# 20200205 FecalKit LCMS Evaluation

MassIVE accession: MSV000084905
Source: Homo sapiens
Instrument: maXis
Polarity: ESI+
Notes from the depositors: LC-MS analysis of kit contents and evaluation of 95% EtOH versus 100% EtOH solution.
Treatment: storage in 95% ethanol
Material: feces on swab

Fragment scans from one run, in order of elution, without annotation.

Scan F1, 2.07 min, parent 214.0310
84.0503:128 84.9300:77 86.0667:126 121.0350:79 125.9638:199 135.0176:122 141.0343:87 151.0560:77 154.0464:85 168.0576:261 172.9711:101 183.0341:91 186.0640:85 188.0218:103 191.0415:99 195.0465:126 195.0962:122 196.0498:91 197.0532:87 200.0192:132 204.0710:97 214.0333:999

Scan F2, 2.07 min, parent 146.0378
91.0273:29 98.9610:21 101.0068:20 103.9812:17 105.9755:22 106.0027:18 114.0460:23 116.9333:11 117.0347:28 119.0226:21 119.0410:14 121.9413:18 121.9885:43 122.9955:16 123.9879:9 128.0234:269 129.0266:10 131.9376:15 135.9400:20 136.0596:22 137.0410:19 146.0383:999

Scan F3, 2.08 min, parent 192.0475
128.0247:147 146.0376:999 147.0416:88 192.0478:731

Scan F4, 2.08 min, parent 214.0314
83.0188:55 84.0513:54 84.9305:63 125.9618:49 130.0420:44 147.0742:34 150.0470:39 153.0531:33 154.0420:40 158.9047:32 160.0059:35 167.0506:44 168.0597:156 169.0671:77 172.0420:32 182.0035:32 184.0494:32 191.0139:58 199.1095:37 201.1060:32 206.1097:40 214.0316:999

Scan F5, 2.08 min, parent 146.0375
96.0460:16 101.0788:18 103.9812:76 105.9767:51 113.0628:17 115.0286:16 118.0435:38 121.9933:30 123.9904:80 124.0280:19 125.0298:15 126.9550:12 127.0032:22 127.0199:11 128.0241:210 129.0035:11 129.0270:47 143.0417:14 146.0376:999

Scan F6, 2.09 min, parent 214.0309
84.9287:32 90.0296:22 114.0433:30 119.0807:26 125.9617:50 142.9865:33 143.9746:24 150.0754:26 154.0418:87 168.0601:124 168.0807:37 169.0618:36 170.0053:22 172.0334:21 184.0824:22 191.0609:22 195.0550:32 196.0574:42 199.0939:24 208.0414:26 210.0641:28 214.0321:999

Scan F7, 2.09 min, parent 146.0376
90.0243:18 91.9790:22 103.9797:52 105.9474:18 105.9729:19 117.0124:30 117.0269:38 118.0384:32 121.9453:29 121.9952:113 124.9680:12 128.0244:450 129.0307:95 129.1165:21 131.0456:16 133.9895:18 146.0374:999

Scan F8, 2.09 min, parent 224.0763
86.0650:66 122.0352:538 128.0240:47 144.0558:83 146.0400:52 159.9492:58 161.0871:143 164.0503:999 165.0564:91 166.0296:87 166.1044:47 179.0987:103 180.0819:136 182.0607:645 183.0704:82 189.0879:75 206.0647:311 207.0475:60 207.0950:72 212.0394:68 212.1476:52 224.0769:599

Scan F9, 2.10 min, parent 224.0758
86.0689:48 122.0349:659 123.0189:55 129.0818:45 144.0583:119 159.0224:62 161.0866:101 164.0494:887 165.0282:52 165.0507:62 170.0971:45 179.0999:58 180.0809:51 182.0627:999 183.0641:102 188.0572:98 189.0806:52 190.1088:62 206.0628:290 207.0957:120 217.0904:49 224.0762:476

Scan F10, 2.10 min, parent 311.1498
84.0490:53 101.0313:36 136.0540:28 139.0153:61 149.0493:59 175.0592:44 180.0820:26 193.0770:64 198.0948:26 203.0630:27 207.1035:33 211.0907:232 211.1233:30 213.1179:26 238.1465:32 293.1372:36 294.0928:46 294.1247:26 295.1316:26 309.1303:42 309.1686:220 311.1494:999

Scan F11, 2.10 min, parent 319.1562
84.0500:94 104.0258:36 113.0464:44 120.0559:83 127.0620:48 136.0525:62 137.0367:37 140.0546:44 143.0946:38 146.0374:36 150.0341:36 155.0621:49 172.0554:39 188.0853:36 201.0379:51 219.0966:229 256.1191:47 257.0789:52 301.1440:60 302.1494:35 317.1418:73 319.1545:999

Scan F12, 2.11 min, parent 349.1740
84.0483:35 116.0438:51 120.0546:39 130.0643:29 142.0452:31 191.0678:41 203.0589:31 203.1086:34 205.1238:27 214.0731:35 216.0894:35 231.0891:30 249.1096:38 262.0215:32 285.1473:43 303.1577:35 331.1193:65 332.1176:43 332.1380:39 347.1089:74 347.1692:42 349.1716:999

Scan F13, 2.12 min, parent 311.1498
84.0506:17 112.0127:19 116.0462:10 120.0542:14 129.0785:12 136.0510:14 139.0158:33 149.0485:19 165.0814:13 181.0304:27 183.0937:9 193.0799:67 194.1041:9 209.1129:12 211.0911:105 211.1278:11 236.0775:11 253.1127:9 292.1511:10 293.1403:17 309.1722:64 311.1499:999

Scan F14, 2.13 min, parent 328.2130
84.0513:110 86.0653:436 116.0423:184 123.0193:107 129.0785:101 133.0512:107 136.0536:105 147.0904:95 164.0853:129 183.1304:228 192.0828:102 196.0941:185 210.0959:391 211.1248:293 215.1228:999 216.1256:190 229.1396:556 267.0953:97 309.1686:154 310.0901:96 326.1496:191 328.2162:823

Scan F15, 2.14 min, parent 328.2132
84.0523:73 86.0672:154 104.0244:56 116.0398:54 118.0599:57 129.0744:66 164.0873:154 170.0959:128 179.0607:76 192.0838:207 197.1055:64 210.0951:450 211.1283:169 215.1241:999 216.1246:114 229.1404:411 256.1441:59 283.1071:62 309.1678:161 326.1196:85 326.1673:75 328.2156:588

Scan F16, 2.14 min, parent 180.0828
80.0175:256 81.0221:26 84.9300:27 87.0693:42 91.0242:33 94.0358:28 98.0667:35 101.0350:65 117.0317:32 118.0388:26 121.0606:32 122.0320:33 124.0894:41 131.0236:36 134.0311:47 135.0634:41 136.0123:40 137.0094:26 150.0731:56 153.0895:41 154.9941:31 180.0835:999

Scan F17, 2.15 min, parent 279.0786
84.0497:12 86.0660:20 92.0204:46 108.0171:53 120.0555:26 122.0468:18 123.0560:16 124.0632:171 125.0634:23 129.0773:13 136.0513:15 137.0397:13 155.9895:128 156.9924:21 186.0146:135 187.0211:18 204.0267:215 213.0965:59 235.1345:12 260.0739:18 261.1068:12 279.0789:999

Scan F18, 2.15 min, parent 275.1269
84.0145:76 86.0651:88 118.0401:61 120.0550:133 129.0783:62 130.0319:54 146.0370:61 146.0956:145 148.0533:123 159.0699:100 176.0546:94 177.0543:68 200.0858:55 213.0833:58 217.0932:66 220.0209:76 226.0816:63 252.0964:54 257.0723:59 259.0912:64 259.1300:81 275.1294:999

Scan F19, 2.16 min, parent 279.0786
86.0672:12 92.0206:34 94.0361:9 108.0173:70 120.0575:6 122.0465:10 124.0621:212 125.0654:17 147.0935:6 155.9903:161 156.9924:16 186.0146:174 187.0183:15 204.0266:179 205.0302:21 206.0263:8 213.0983:40 279.0793:999

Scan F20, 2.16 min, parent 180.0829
80.0187:239 82.0335:15 83.0198:27 94.0357:38 101.0328:105 102.0368:9 107.0235:20 119.0236:9 120.0537:22 121.0412:10 122.0336:10 129.0786:12 134.0708:22 135.9051:10 137.0838:14 150.0675:33 161.0396:11 165.0296:11 167.0523:9 171.0137:11 172.0369:9 180.0834:999

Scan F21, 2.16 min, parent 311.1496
84.0146:20 86.0679:46 101.0370:15 111.0274:19 120.0554:19 121.0603:15 129.0795:19 135.0685:17 136.0151:17 147.0684:22 153.0853:15 170.0623:19 180.0826:17 193.0795:68 209.1106:67 210.1142:36 211.0907:89 212.0919:15 252.1108:15 293.1414:43 309.1705:432 311.1507:999

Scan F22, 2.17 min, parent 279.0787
86.0675:7 92.0202:54 93.0258:7 108.0177:64 122.0467:9 123.0540:8 124.0619:212 125.0652:19 155.9899:175 156.9928:10 157.9867:5 186.0147:187 187.0180:18 188.0110:10 204.0265:176 205.0287:11 206.0258:6 213.0960:43 214.0992:5 279.0791:999

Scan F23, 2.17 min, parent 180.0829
76.9483:7 80.0189:146 82.0361:20 83.0188:25 87.9929:7 94.0375:10 101.0319:101 111.0702:10 119.0598:7 120.0573:28 131.9868:9 134.0739:13 137.0679:7 140.9926:10 150.0699:31 151.0114:8 157.0686:9 157.0948:9 163.0156:10 170.0615:7 174.9641:7 180.0825:999

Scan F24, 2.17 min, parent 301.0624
86.0662:47 120.0546:36 129.0774:50 140.0506:46 143.0529:38 146.0363:49 151.0542:36 159.0710:37 159.0986:33 170.0396:32 171.0931:90 201.1077:47 203.1202:48 226.0095:34 241.1113:32 241.1487:35 283.1395:35 285.0874:40 287.1289:35 299.0943:36 299.1383:41 301.0624:999

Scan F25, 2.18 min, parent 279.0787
92.0204:47 95.0314:5 108.0174:70 109.0221:7 122.0460:11 124.0620:236 125.0649:16 155.9900:186 156.9919:20 157.9878:6 186.0144:186 187.0170:24 204.0268:194 205.0294:13 213.0959:32 214.1021:6 279.0792:999

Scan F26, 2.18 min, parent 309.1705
83.0185:15 84.0515:11 86.0668:22 96.0160:13 101.0311:20 104.0262:13 116.0454:13 120.0541:18 121.0503:11 130.0625:10 135.0669:15 147.0693:17 180.0529:11 191.0981:22 209.1110:208 210.1156:44 211.0941:11 293.1385:10 307.0850:12 307.1166:10 307.1537:47 309.1707:999

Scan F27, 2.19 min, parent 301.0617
84.0504:23 86.0669:53 116.0448:16 120.0561:19 129.0780:27 132.0780:15 142.0633:14 143.0953:21 146.0435:12 159.0708:16 171.0923:24 188.0519:43 201.1100:27 212.0503:14 219.1198:13 247.1175:14 282.1571:17 283.1467:16 284.0762:24 299.1476:24 299.1771:17 301.0622:999

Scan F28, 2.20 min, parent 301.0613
86.0662:57 110.0429:16 120.0554:17 134.0377:29 144.0593:20 159.0709:15 165.0816:14 166.0679:18 175.0960:22 186.0744:17 208.0014:19 208.0757:14 217.9966:15 226.0145:19 236.0101:22 244.0792:15 254.0202:14 282.1251:25 286.1403:14 299.1296:54 299.1837:38 301.0616:999

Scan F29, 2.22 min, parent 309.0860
84.0508:78 86.0669:135 111.0178:81 114.0264:86 116.0440:81 120.0563:217 129.0293:155 134.0351:98 136.0527:86 139.0167:931 156.0529:82 166.1030:106 181.0302:999 182.0366:125 193.0752:78 204.0300:85 209.1143:230 247.0740:82 307.0790:178 307.1087:225 307.1553:553 307.1878:292

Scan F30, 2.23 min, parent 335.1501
86.0681:31 110.0446:18 116.0460:30 120.0584:17 122.0347:16 132.0794:14 135.0309:51 160.0548:17 164.0535:12 175.0639:12 180.0824:19 189.0767:13 195.0884:13 235.0552:15 235.0915:277 236.0988:43 237.1122:14 312.1262:12 316.1432:15 333.1225:20 333.1414:25 335.1502:999

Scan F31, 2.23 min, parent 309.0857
84.0517:122 86.0671:304 110.0459:89 112.0525:64 116.0447:112 120.0563:195 129.0306:156 129.0783:66 139.0166:830 163.0161:63 164.0875:83 171.0650:62 174.1089:61 181.0301:999 182.0343:80 205.0457:78 220.1599:59 245.0753:66 293.0896:68 307.0741:74 307.1523:388 307.1917:241

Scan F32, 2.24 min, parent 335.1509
84.0146:17 84.0506:22 86.0664:35 116.0477:20 120.0551:50 129.0755:27 135.0315:44 136.0527:21 166.0651:18 177.0352:18 192.0827:19 201.1041:19 202.1134:17 217.0789:21 229.1374:22 232.0786:18 233.1281:18 235.0934:271 236.0980:18 333.1381:23 333.1734:25 335.1505:999

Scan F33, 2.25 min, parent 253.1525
80.9997:58 84.0511:71 86.0672:153 87.0725:63 94.0406:66 120.0540:219 129.0792:119 130.9807:82 132.0565:60 149.0363:70 153.0782:55 158.0735:53 158.9923:79 191.0488:53 193.0950:58 194.0994:608 195.1032:57 202.0225:73 206.0640:58 224.1064:56 236.0722:67 253.1512:999

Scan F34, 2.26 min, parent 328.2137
84.0491:77 86.0671:180 116.0451:41 120.0558:47 129.0784:53 130.0609:52 136.0522:89 169.1133:178 183.1315:194 197.1115:213 198.1151:48 199.0872:54 207.0966:46 211.1283:182 213.1420:65 215.1231:861 216.1276:77 229.1344:46 308.1610:40 326.1167:68 326.1707:441 328.2149:999

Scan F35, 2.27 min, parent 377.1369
84.0485:15 86.0673:37 120.0571:14 143.0958:17 150.0316:15 159.0704:19 172.0674:106 173.0737:16 198.0485:98 200.0667:31 214.1030:19 216.0582:27 233.1490:32 243.0732:454 244.0764:71 245.0760:17 273.0989:18 360.1337:17 375.1109:19 375.1465:41 375.1816:47 377.1377:999

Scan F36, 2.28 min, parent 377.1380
86.0675:9 136.0539:9 159.0685:9 170.0498:7 172.0668:84 173.0738:8 190.0823:9 198.0490:60 200.0654:11 216.0609:22 233.1511:10 243.0733:310 244.0754:38 359.1254:18 360.1437:8 375.1474:16 375.1856:23 377.1380:999

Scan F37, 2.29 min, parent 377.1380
86.0659:21 99.0161:15 120.0423:10 120.0525:10 129.0765:10 136.0531:13 170.0465:11 172.0669:111 173.0724:14 198.0489:58 199.0486:12 200.0658:19 216.0601:18 233.1495:20 243.0733:337 244.0750:45 245.0758:12 359.1277:29 360.1436:12 375.1490:13 375.1825:14 377.1385:999

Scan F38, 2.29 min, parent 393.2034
86.0658:46 116.0419:10 120.0557:40 127.0151:11 129.0754:9 136.0521:32 160.0538:13 166.0657:14 182.0614:29 185.1465:30 211.1260:37 213.1442:53 226.1056:11 249.1070:10 279.1220:125 280.1262:22 295.1550:19 297.0595:10 347.1201:21 391.1291:9 391.1996:20 393.2024:999

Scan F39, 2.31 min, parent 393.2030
86.0691:52 116.0450:52 120.0557:84 136.0534:61 160.0783:28 166.0652:66 182.0640:34 183.1341:40 185.1464:100 189.0611:22 200.0847:21 211.1287:28 213.1451:134 263.1307:42 277.1485:24 279.1237:185 280.1268:32 295.1469:33 376.1227:28 378.1808:25 391.1589:42 393.2032:999

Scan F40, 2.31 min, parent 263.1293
84.0517:45 86.0664:999 87.0699:28 116.0426:30 120.0541:45 129.0778:22 139.0307:29 147.0903:32 148.0561:27 150.0375:109 163.0674:41 169.0651:21 170.0029:23 175.0534:24 235.7310:21 240.1136:24 244.0952:26 245.1139:26 247.0441:26 247.0840:31 247.1378:32 263.1276:801

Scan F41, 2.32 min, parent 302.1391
84.0508:99 86.0304:68 86.0670:216 114.0279:68 116.0430:76 120.0560:61 129.0808:96 130.0416:145 131.0414:72 132.0564:303 144.0581:254 155.0524:70 159.0699:999 170.0413:232 212.0501:73 238.0713:80 240.0997:65 257.1145:106 265.0895:56 285.1114:939 286.1178:84 302.1388:601

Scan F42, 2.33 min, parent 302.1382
84.0502:123 86.0655:329 102.0293:67 114.0282:156 116.0456:237 120.0564:95 129.0778:182 130.0400:99 132.0567:320 137.0393:70 143.0454:76 144.0572:128 159.0711:999 160.0755:140 170.0390:269 171.0477:77 285.1115:818 286.1154:174 287.1152:78 294.1530:69 300.1050:115 302.1400:447

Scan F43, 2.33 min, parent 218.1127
85.0366:25 86.0677:39 97.9380:24 100.0471:26 111.0329:23 121.0732:23 125.0395:28 131.0660:26 134.0736:80 136.0658:25 139.0699:26 148.0886:308 149.0903:37 157.0253:26 160.0796:29 172.0211:27 174.9884:24 181.0663:33 193.9952:27 194.0796:28 199.0591:24 218.1124:999

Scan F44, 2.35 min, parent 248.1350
95.0201:21 101.0314:27 116.0067:39 118.0609:999 119.0648:78 124.0510:38 131.0457:26 132.0783:23 144.0440:25 160.0760:30 184.0797:64 185.0807:30 202.0906:154 207.1130:21 212.1110:41 230.1243:97 231.1263:24 248.1350:522

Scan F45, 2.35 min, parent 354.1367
86.0671:113 116.0431:131 120.0547:98 130.0414:232 134.0365:208 150.0333:461 152.0490:379 163.0641:118 197.1169:91 225.0708:265 249.0894:186 267.0985:77 281.1157:318 282.1173:100 292.1334:112 293.1218:100 310.1432:260 311.1454:81 335.1030:74 336.1301:73 352.1869:161 354.1358:999

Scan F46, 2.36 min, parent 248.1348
84.0504:32 86.0666:62 102.0263:51 103.0477:52 116.0062:26 118.0614:999 119.0616:34 120.0539:30 124.0505:41 140.0494:29 142.0651:36 144.0438:43 144.9957:26 160.0765:31 174.0478:28 184.0791:68 202.0911:263 203.0942:54 206.1092:25 212.1073:49 230.1224:72 248.1371:504

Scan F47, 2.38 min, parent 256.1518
84.0495:26 86.0665:38 97.0004:28 114.1021:30 121.0375:28 140.1186:29 152.0851:22 168.1179:125 176.0503:33 186.1304:55 194.1010:38 196.1278:86 202.0244:29 210.1423:102 211.1293:23 212.0524:48 221.0662:28 237.0265:63 238.0565:35 238.1402:736 239.1430:74 256.1529:999

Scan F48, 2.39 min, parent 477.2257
86.0677:29 120.0549:30 187.0879:10 203.0746:10 215.1255:25 223.1293:9 235.0458:8 243.1196:10 248.1096:9 251.0740:13 251.1113:139 252.1187:12 281.1369:12 308.1141:8 343.1494:9 391.6836:9 412.1686:9 469.7676:10 474.1905:11 474.2336:11 475.2158:22 477.2264:999

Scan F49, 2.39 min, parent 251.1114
84.0127:62 84.0500:33 86.0666:50 120.0550:46 129.0762:33 134.0379:39 151.0992:51 175.9951:44 177.0072:83 181.0352:31 190.0143:42 191.0176:35 205.0768:30 208.1168:33 220.0025:33 221.0384:39 223.1452:31 232.1182:38 235.1331:48 236.0220:166 236.0784:174 251.1127:999

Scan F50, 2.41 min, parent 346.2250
84.0510:26 86.0662:155 101.0440:55 116.0454:29 124.0885:24 129.0766:33 142.0994:52 143.0959:71 187.1246:999 188.1273:37 191.0512:25 215.0908:24 215.1233:350 216.1259:27 239.0594:37 245.1711:35 285.0630:47 299.0844:40 344.1041:27 344.1415:71 344.1764:46 346.2246:86

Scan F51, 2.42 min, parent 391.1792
86.0675:22 116.0443:11 136.0519:31 145.0529:11 173.0517:41 183.1298:10 229.1401:50 230.1403:9 233.1131:9 244.1135:10 245.1145:24 251.0612:7 273.1117:158 274.1130:31 275.1262:8 291.1205:31 292.1213:9 373.1668:11 374.1663:8 389.1221:11 389.1780:16 391.1795:999

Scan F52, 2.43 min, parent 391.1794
84.0521:11 86.0658:29 120.0544:15 136.0523:30 173.0502:29 183.1295:12 185.0509:19 229.1382:41 233.1133:15 245.1142:52 246.1173:13 249.1445:13 261.1074:19 273.1103:179 274.1135:38 291.1208:31 292.1284:11 293.1604:18 389.1189:12 389.1683:19 389.2029:12 391.1798:999

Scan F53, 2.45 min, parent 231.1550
86.0665:469 87.0691:29 130.0606:12 132.0565:16 132.0779:139 133.0892:16 135.0936:85 136.0941:23 159.0867:15 163.0666:11 185.1460:72 194.1068:27 195.0170:18 195.1201:41 203.1544:14 208.0590:11 212.1192:13 213.0299:19 213.1344:29 214.1618:40 229.0200:13 231.1550:999

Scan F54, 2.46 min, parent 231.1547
79.0228:12 86.0669:390 87.0706:20 118.0604:17 130.0410:13 132.0777:182 133.0772:29 134.0837:20 135.0940:200 136.0972:27 139.0566:13 149.1113:13 177.1081:35 185.1459:92 186.1479:18 194.1078:19 195.1213:111 196.1244:13 212.1225:17 213.1307:16 214.1627:21 231.1555:999

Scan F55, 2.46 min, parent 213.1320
79.0235:33 93.0406:25 107.0610:31 121.0386:21 125.0338:49 133.0788:103 134.0810:26 135.0932:999 136.0967:88 139.0496:22 149.1098:63 159.0966:34 177.1074:126 195.0963:66 195.1201:430 196.1203:53 213.1308:151

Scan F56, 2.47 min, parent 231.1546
86.0666:352 87.0703:38 112.0491:24 114.1019:16 118.0605:21 125.0361:20 132.0779:177 133.0782:60 134.0819:21 135.0936:387 136.0973:48 152.0928:17 153.0691:19 160.1101:18 177.1096:88 185.1455:121 194.1069:37 195.1200:140 212.1172:51 213.1364:37 214.1618:50 231.1549:999

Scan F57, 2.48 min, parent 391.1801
86.0658:14 114.0391:14 132.0552:9 136.0531:33 145.0518:12 173.0502:49 174.0504:17 227.1045:13 229.1395:58 245.1142:50 246.1159:12 255.1029:14 261.1064:21 273.1105:301 274.1123:36 291.1222:38 292.1243:12 373.1865:10 389.1253:12 389.1530:15 389.1964:20 391.1794:999

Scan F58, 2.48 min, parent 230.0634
83.0185:28 84.0500:56 86.0670:183 93.0439:26 121.0399:22 132.0782:135 133.0771:182 135.0933:387 137.0351:21 151.0895:197 155.0487:51 157.1190:25 160.1141:91 175.0911:40 185.1464:40 193.1039:241 194.1024:62 195.1204:121 211.1153:395 212.1174:60 213.1379:33 230.0633:999

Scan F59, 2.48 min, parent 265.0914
84.0500:47 86.0684:42 114.0495:24 120.0551:52 148.0185:23 148.0515:24 165.1144:23 166.1030:30 177.0340:29 177.0601:36 177.1136:23 195.0532:26 204.0451:23 218.0634:36 219.0972:49 220.0807:35 226.0716:23 234.0938:23 241.1293:38 247.0870:23 247.1301:34 265.0916:999

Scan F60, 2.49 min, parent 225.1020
119.0618:267 120.0551:85 133.0767:67 137.0745:141 143.0615:65 147.0630:65 148.0515:143 161.0745:83 163.0515:84 164.0863:999 165.0716:119 175.0606:46 179.0871:335 180.0878:64 181.0647:43 182.0980:591 183.1011:83 190.0698:199 202.0787:46 207.0775:42 207.0973:44 208.0808:127

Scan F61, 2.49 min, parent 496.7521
86.0668:999 120.0556:97 136.0517:98 182.0602:112 185.0797:70 187.0915:153 199.1619:610 200.1661:128 202.0664:64 227.1603:507 228.1652:80 254.1459:95 265.0896:118 305.1594:64 342.1949:178 488.2441:101 494.1927:110 494.2491:79 494.2759:71 495.1897:112 495.2453:150 496.7515:640

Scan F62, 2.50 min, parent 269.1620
82.0421:47 84.0522:74 86.0672:87 105.0427:55 109.0738:57 119.0588:51 120.0545:54 134.0344:128 135.0539:49 152.0459:129 153.0306:47 173.1129:56 179.0881:91 187.0793:57 193.1015:146 197.0979:87 214.1071:48 223.0620:55 233.1395:84 251.1437:61 252.1057:48 269.1627:999

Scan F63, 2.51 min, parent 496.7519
86.0657:999 99.0164:95 125.0365:100 133.0615:167 136.0538:95 155.0501:85 169.0798:110 183.1328:82 187.0905:228 199.1621:284 227.1604:471 228.1242:89 286.1608:129 342.1830:77 352.1529:87 369.1929:98 453.2056:84 488.2560:140 494.2154:82 494.2617:129 495.2182:237 496.7506:477
